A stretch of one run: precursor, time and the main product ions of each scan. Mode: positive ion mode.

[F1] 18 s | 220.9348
strong: 90.977, 91.054, 119.049, 163.039, 178.123 | medium: 118.041, 135.044, 198.978

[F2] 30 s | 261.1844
strong: 261.185 | medium: 84.960, 90.977, 205.122, 237.909 | weak: 129.074, 187.112

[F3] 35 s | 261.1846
strong: 261.185 | medium: 237.909 | weak: 84.960, 90.977, 158.804, 205.123

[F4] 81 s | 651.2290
strong: 536.235, 537.239 | medium: 518.226

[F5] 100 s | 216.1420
strong: 80.948, 216.142 | medium: 90.977, 92.053, 176.147 | weak: 84.960, 95.901, 151.939, 151.979, 157.026, 158.928, 175.098, 176.081, 177.148, 198.050

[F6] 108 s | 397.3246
strong: 379.314, 380.315, 397.325

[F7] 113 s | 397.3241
strong: 379.314, 380.317, 397.324

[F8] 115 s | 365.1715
strong: 365.172 | medium: 90.977 | weak: 108.974, 127.075

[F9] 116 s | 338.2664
strong: 338.267 | medium: 80.948 | weak: 82.945, 90.033, 119.072, 140.068, 152.047

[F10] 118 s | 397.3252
strong: 379.314, 380.317, 397.324

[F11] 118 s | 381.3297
strong: 381.330 | medium: 129.048, 145.043, 363.319 | weak: 80.948, 96.054, 98.905, 131.027, 255.909

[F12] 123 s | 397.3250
strong: 379.314, 380.317, 397.324

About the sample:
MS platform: Q Exactive
This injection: run type: blank
Data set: ONR MouseStudy
MassIVE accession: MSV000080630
